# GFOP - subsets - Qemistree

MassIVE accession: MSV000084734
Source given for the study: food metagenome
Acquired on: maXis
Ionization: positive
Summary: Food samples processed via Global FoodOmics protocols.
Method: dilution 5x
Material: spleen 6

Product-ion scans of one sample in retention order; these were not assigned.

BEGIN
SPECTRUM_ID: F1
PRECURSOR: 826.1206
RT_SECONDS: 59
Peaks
188.0697;260
205.0961;160
622.0287;999
623.0340;133
END

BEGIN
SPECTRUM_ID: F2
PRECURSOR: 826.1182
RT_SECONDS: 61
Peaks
188.0695;285
189.0724;59
205.0967;127
622.0284;999
623.0330;126
END

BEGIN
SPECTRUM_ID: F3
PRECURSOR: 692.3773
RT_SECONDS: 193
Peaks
129.0994;122
141.1014;388
169.0954;619
213.0848;234
240.1321;910
241.0825;292
259.0921;213
275.2071;178
311.1672;195
324.1168;199
342.1288;999
343.1284;157
360.1368;270
408.2192;171
413.1677;392
431.1723;129
471.3264;147
479.2675;210
END

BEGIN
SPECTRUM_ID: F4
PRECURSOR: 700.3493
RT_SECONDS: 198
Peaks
84.0807;79
129.1012;999
169.0984;56
197.1277;71
213.0848;176
226.1175;362
241.0811;79
244.1276;499
245.1309;67
268.1646;55
339.1641;112
342.1302;141
344.1798;437
357.1778;102
454.2306;64
472.2741;55
569.2567;59
700.3473;836
END

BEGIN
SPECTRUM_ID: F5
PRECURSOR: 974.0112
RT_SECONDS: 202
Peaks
169.0961;115
240.1323;350
311.1693;88
342.1267;502
360.1374;270
413.1644;665
414.1695;132
431.1744;466
479.2584;108
528.2269;69
599.2628;99
638.8597;126
639.3642;81
670.2986;132
758.4262;245
758.9263;200
759.4309;83
974.0106;999
END

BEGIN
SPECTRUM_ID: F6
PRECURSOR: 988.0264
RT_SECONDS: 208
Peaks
169.1314;86
197.1254;82
241.0796;84
268.1635;337
342.1264;432
360.1364;240
413.1636;633
414.1677;95
431.1747;467
528.2224;93
627.2952;88
638.8653;116
639.3652;83
698.3296;83
772.4398;227
772.9415;267
773.4446;99
988.0255;999
END

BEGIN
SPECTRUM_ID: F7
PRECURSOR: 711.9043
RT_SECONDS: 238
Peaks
126.0537;186
183.1471;221
195.1114;156
211.1420;368
306.2151;122
308.1974;136
324.2287;112
404.7173;236
421.2774;234
453.2438;486
453.7477;152
501.7677;461
502.2728;198
502.7744;87
550.2953;999
550.7984;775
551.2981;227
711.9032;624
END

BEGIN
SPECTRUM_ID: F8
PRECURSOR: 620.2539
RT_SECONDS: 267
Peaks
289.9425;45
331.9532;100
351.9578;69
353.9548;44
393.9698;187
413.9764;124
415.9698;154
455.9860;216
457.9799;55
475.9922;208
477.9872;365
540.0037;999
541.0072;101
558.0160;337
559.0200;51
END

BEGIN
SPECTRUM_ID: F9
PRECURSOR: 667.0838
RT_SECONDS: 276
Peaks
110.0706;92
120.0668;47
120.0817;82
129.0970;71
189.0839;52
308.1716;135
309.1754;42
622.0266;999
623.0348;162
664.3484;53
END

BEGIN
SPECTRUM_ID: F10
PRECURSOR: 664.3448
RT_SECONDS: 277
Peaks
110.0713;121
120.0763;142
129.1036;61
169.0975;40
189.0835;50
207.0988;60
270.1443;48
308.1699;208
421.2532;72
540.0057;53
577.2759;48
622.0268;999
623.0291;126
END

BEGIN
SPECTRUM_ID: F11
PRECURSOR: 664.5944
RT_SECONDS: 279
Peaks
110.0700;66
120.0820;117
129.0997;91
171.1148;51
540.0129;52
622.0278;999
623.0230;101
END

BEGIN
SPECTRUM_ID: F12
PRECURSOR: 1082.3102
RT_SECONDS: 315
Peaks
323.2030;47
420.2589;44
473.2370;50
474.2406;55
535.2864;44
570.2850;229
571.2921;73
650.3060;54
667.3393;999
668.3399;461
669.3519;109
778.4095;127
778.9152;66
1082.3091;353
END

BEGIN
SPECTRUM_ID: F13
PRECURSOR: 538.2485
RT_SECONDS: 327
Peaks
502.2291;107
520.2367;99
521.2386;46
522.2457;37
538.2477;999
END

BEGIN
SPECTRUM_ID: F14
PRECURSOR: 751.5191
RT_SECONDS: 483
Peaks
184.0711;157
751.5203;999
END

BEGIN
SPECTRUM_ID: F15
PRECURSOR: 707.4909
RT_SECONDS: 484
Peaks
184.0726;62
707.4943;999
END

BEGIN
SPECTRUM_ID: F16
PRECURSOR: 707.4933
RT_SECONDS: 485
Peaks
184.0717;71
291.2299;33
707.4929;999
END

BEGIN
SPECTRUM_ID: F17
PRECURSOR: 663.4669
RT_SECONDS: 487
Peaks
622.0305;62
663.4650;999
END

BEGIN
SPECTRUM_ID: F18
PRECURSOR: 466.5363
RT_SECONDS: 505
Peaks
466.5353;999
END

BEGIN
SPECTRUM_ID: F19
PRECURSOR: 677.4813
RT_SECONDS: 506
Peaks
184.0725;51
677.4826;999
END

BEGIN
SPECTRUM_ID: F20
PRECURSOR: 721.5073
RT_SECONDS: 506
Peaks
184.0732;377
721.5095;999
END

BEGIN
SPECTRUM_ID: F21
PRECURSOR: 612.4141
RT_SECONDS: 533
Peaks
612.3478;53
612.4152;999
END

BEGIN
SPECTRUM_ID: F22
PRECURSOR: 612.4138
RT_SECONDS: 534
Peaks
195.9977;36
612.4160;999
END

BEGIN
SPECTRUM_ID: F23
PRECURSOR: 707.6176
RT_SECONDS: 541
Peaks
184.0733;441
365.3042;999
366.3053;235
367.3091;61
END

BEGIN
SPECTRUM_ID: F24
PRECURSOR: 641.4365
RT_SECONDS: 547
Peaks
283.2627;29
641.4354;999
END

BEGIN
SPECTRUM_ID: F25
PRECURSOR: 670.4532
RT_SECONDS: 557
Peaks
184.0732;133
667.3983;64
670.4581;999
END

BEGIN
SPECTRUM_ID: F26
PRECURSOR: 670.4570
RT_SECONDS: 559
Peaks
184.0738;77
667.4004;59
668.4119;43
670.4605;999
END

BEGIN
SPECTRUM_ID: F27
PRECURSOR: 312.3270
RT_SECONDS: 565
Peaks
88.0762;102
312.3267;999
END

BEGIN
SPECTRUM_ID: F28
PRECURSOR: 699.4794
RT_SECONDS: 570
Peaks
157.1034;30
184.0748;129
264.2675;28
447.2901;33
699.4779;999
END

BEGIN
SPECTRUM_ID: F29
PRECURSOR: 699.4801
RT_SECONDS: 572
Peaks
138.0546;72
184.0735;82
204.0886;31
264.2715;83
265.2732;38
311.2969;20
367.3206;34
368.3227;23
490.5027;21
563.3826;21
621.4208;22
699.4788;999
END

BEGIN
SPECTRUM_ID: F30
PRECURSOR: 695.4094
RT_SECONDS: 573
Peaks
126.0566;93
138.0568;517
144.0625;126
168.0661;277
184.0726;264
204.0865;259
252.2688;101
264.2683;930
265.2730;208
366.1442;80
367.3233;170
368.3233;79
502.4957;114
505.3479;165
520.5131;308
521.5165;117
692.4494;80
693.4589;999
END

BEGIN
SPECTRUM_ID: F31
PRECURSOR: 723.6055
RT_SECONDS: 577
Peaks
184.0730;999
723.6046;815
END

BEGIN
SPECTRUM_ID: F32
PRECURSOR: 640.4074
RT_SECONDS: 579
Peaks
617.3959;49
617.9074;101
618.4070;47
640.4096;999
END

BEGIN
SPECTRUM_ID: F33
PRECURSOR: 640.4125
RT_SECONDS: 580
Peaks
617.3957;77
640.4088;999
END

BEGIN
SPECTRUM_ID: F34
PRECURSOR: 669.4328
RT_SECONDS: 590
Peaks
184.0721;365
361.2729;77
362.2754;31
646.4237;55
646.9188;63
647.4215;34
667.4099;135
669.4319;999
END

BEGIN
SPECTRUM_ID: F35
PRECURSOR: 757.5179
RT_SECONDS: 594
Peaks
184.0733;999
185.0760;59
755.4570;78
757.5193;762
END

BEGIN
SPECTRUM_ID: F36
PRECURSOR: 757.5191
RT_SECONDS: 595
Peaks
184.0735;900
755.4550;57
757.5202;999
END

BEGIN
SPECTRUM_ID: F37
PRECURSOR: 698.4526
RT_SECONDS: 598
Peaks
146.9815;68
184.0727;921
185.0777;46
339.2860;43
514.4582;55
638.4526;101
639.4470;43
675.4457;55
675.9528;60
698.4524;999
END

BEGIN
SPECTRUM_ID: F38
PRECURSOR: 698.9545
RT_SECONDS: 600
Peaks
184.0730;999
185.0771;44
262.2525;57
698.9528;146
END

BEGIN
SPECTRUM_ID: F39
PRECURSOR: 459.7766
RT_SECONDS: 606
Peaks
97.0298;64
162.9691;60
184.0247;55
184.0736;62
200.0263;56
214.0292;70
236.9912;111
238.9857;99
264.2685;999
265.2706;196
279.0012;85
282.2781;95
323.0166;55
339.2025;227
340.2089;67
341.2001;99
410.2239;100
END

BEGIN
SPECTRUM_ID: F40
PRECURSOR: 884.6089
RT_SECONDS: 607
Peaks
184.0726;15
699.5313;8
823.5325;8
882.5954;13
884.6085;999
END

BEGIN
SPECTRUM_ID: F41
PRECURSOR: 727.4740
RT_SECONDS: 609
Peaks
87.0446;24
146.9789;15
184.0733;109
307.2993;23
339.2908;269
340.2931;52
390.2793;18
392.2927;24
540.4862;17
541.4850;24
542.4963;18
587.5416;15
665.4698;30
704.4764;45
704.9829;23
705.4778;22
724.5585;24
727.4720;999
END

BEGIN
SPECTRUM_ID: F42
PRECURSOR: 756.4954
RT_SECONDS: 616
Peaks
184.0730;908
185.0754;43
617.5110;41
733.4991;42
734.4820;42
756.4928;999
END

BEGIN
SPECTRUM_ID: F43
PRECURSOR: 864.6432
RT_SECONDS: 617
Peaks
184.0733;394
256.2634;74
266.2847;78
284.2945;219
285.2987;45
302.3059;116
504.5143;49
522.5261;999
523.5298;378
524.5315;71
540.5368;928
541.5403;369
542.5457;69
END

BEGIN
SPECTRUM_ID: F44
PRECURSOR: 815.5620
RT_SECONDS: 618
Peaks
184.0731;999
185.0755;61
815.5615;609
END

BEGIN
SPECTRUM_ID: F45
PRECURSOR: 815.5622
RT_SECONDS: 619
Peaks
184.0733;999
185.0769;59
815.5620;747
END

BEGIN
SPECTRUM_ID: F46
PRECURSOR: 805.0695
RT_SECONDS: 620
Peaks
117.0892;139
157.0989;55
175.1332;111
184.0741;999
185.0741;48
186.1238;95
215.1423;61
233.1789;58
331.2089;50
389.2526;115
447.2937;196
448.2976;64
505.3333;133
506.3408;62
563.3808;141
621.4224;87
679.4676;129
737.5049;69
END

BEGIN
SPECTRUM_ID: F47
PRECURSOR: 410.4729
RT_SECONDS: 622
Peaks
86.0954;34
184.0724;101
264.2697;55
410.4754;999
END

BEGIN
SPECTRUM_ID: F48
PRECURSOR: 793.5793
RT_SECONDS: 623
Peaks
87.0461;60
115.0775;74
175.1323;75
184.0727;999
185.0756;95
267.2656;43
341.3088;56
361.2742;46
407.3176;41
605.5536;514
606.4989;50
606.5545;331
607.5630;51
649.5287;42
651.5385;91
652.5347;70
655.5691;64
END

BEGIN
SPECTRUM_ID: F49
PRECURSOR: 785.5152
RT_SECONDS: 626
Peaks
184.0731;618
185.0761;30
603.5317;28
605.5518;55
785.5146;999
END

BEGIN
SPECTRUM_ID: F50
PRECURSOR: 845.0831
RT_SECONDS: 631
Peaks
117.0923;13
157.1060;13
177.1192;10
184.0726;132
185.0755;16
186.1259;15
389.2468;10
447.2915;22
505.3332;19
563.3745;12
621.4222;18
679.4633;11
705.5811;20
706.5838;15
843.5717;96
845.0850;999
END

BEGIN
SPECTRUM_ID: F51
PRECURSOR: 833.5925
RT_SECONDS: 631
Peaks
115.0760;141
117.0908;230
157.1029;161
157.1199;126
175.1338;185
184.0729;999
186.1258;133
233.1742;135
389.2473;284
447.2941;353
505.3428;164
506.3358;96
563.3778;261
621.4190;278
651.5394;141
679.4583;271
737.5077;200
795.5436;117
END

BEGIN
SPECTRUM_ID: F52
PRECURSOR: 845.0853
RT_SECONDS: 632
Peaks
117.0922;8
184.0738;95
185.0757;9
186.1251;15
215.1406;12
273.1826;8
305.9752;8
313.2021;10
389.2516;18
447.2930;11
564.4036;8
621.4232;11
679.4549;12
705.5873;11
738.5163;9
795.5468;9
843.5743;79
845.0856;999
END

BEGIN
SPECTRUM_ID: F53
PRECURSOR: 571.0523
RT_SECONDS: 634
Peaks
570.0433;50
570.3741;84
570.7176;999
571.0522;794
571.3860;462
END

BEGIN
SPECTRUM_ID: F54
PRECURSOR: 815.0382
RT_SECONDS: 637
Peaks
184.0733;755
185.0753;35
815.0377;999
END

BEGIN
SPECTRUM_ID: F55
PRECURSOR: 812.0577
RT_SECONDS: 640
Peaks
87.0451;49
184.0730;999
185.0738;57
649.4093;47
791.5372;47
END

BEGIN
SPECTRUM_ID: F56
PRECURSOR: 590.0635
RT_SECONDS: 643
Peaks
587.5483;88
588.5522;71
590.0663;999
END

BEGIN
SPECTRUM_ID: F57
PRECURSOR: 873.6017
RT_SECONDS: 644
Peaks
117.0896;10
157.1023;12
175.1325;10
184.0737;37
233.1761;14
389.2393;10
447.3005;13
505.3455;14
563.3790;16
621.4236;16
679.4634;14
737.5176;9
738.5040;11
871.6170;10
873.6036;999
END

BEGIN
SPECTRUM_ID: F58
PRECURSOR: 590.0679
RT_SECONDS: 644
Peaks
587.5511;108
588.5508;68
590.0675;999
END

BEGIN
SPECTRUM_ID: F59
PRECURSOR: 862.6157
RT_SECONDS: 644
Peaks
117.0913;152
157.1026;87
175.1325;135
184.0738;999
185.0808;89
186.1226;108
331.2127;77
389.2525;138
447.2938;158
505.3335;138
563.3811;122
621.4197;178
679.4637;141
737.5016;112
795.5450;117
853.5941;78
859.5850;99
860.6192;74
END

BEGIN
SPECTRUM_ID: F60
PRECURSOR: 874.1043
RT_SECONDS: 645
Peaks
99.0774;7
175.1349;9
184.0746;28
186.1221;13
389.2500;12
447.2908;16
505.3322;10
563.3828;11
575.5142;8
599.4971;10
621.4230;21
679.4593;12
737.5035;14
738.5054;10
795.5472;10
871.6829;12
872.5911;57
874.1052;999
END

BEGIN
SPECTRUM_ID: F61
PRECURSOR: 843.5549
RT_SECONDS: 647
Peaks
87.0460;13
145.0879;11
157.1228;14
184.0726;48
200.1249;13
203.1275;9
359.2049;11
417.2564;26
475.2890;13
533.3402;16
591.3708;20
592.3765;12
649.4189;17
707.4597;16
820.5482;26
821.0632;12
841.0847;15
843.5562;999
END

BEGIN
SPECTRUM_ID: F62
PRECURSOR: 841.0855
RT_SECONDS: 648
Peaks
87.0439;302
157.1205;221
184.0732;999
229.1366;273
319.2170;234
417.2493;321
475.2871;481
533.3247;481
591.3771;358
592.3707;226
649.4125;239
707.4501;210
756.9941;226
765.5137;237
820.5524;281
821.0506;544
END

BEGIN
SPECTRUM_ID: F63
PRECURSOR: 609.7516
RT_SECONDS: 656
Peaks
310.3173;27
380.2501;23
607.5285;41
609.7495;999
END

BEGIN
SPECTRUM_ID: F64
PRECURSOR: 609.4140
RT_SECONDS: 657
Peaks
380.2505;18
409.2653;15
438.2883;16
487.3225;16
496.3309;14
606.4418;14
607.4102;15
607.5285;18
609.4139;999
END

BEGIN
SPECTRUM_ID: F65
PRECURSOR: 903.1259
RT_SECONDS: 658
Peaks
81.0322;9
99.0801;14
117.0915;12
157.0990;16
157.1253;11
186.1227;15
331.2181;12
389.2575;20
505.3405;13
563.3830;16
621.4158;9
679.4655;16
737.5034;14
795.5664;11
853.5886;12
873.0764;9
901.6091;33
903.1268;999
END

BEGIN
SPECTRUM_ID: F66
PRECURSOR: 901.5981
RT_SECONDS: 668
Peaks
87.0456;10
157.1214;11
359.2056;8
417.2441;9
475.2872;15
533.3292;23
591.3707;19
649.4100;8
707.4518;19
765.4922;13
823.5481;8
878.5948;11
879.0982;8
879.6052;10
881.5734;9
899.1303;10
899.6177;9
901.5983;999
END

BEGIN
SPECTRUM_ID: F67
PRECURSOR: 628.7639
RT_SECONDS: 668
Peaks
496.3313;23
513.2532;32
514.2542;22
563.3876;20
625.3973;21
628.7623;999
END

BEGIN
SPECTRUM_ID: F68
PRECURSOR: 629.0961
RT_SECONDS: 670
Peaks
389.2538;22
438.2899;21
447.3013;20
467.8151;19
626.3094;18
629.0950;999
END

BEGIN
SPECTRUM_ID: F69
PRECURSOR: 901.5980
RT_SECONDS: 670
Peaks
87.0459;19
200.1241;17
475.2899;24
533.3413;19
649.4194;23
650.4287;16
707.4534;15
766.4960;12
814.5392;14
878.6058;11
879.1034;14
881.5754;11
899.1240;12
899.6096;18
901.5987;999
END

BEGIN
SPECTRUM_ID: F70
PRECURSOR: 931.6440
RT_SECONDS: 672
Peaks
157.1215;15
563.3868;13
621.4183;28
679.4691;21
795.5484;13
853.5760;14
931.6468;999
END

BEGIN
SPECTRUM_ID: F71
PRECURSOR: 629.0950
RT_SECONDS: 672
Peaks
313.1997;9
342.2175;8
389.2491;13
447.2923;15
467.3175;8
496.8305;9
505.3381;16
563.3661;9
621.4286;21
626.3892;8
629.0944;999
END

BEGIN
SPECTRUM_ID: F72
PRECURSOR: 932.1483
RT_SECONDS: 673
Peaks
117.0917;12
326.0602;15
505.3309;15
621.4138;12
679.4686;22
737.5054;18
795.5540;18
911.6115;12
930.6199;141
932.1481;999
END

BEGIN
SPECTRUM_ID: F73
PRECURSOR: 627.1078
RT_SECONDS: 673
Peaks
175.1337;190
380.2510;199
389.2531;321
409.2672;234
409.7671;186
438.2909;199
447.2938;184
467.3030;152
505.3371;249
563.3871;156
621.4216;141
622.4111;171
623.3727;202
624.0384;999
624.3793;643
625.0451;225
625.3041;257
625.3910;172
END

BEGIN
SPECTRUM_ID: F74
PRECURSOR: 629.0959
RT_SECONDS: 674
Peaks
117.0916;8
186.1286;8
313.1995;12
380.2636;13
389.2537;14
447.2959;26
505.3353;24
525.3594;9
563.3782;8
621.4254;11
622.4161;8
629.0953;999
END
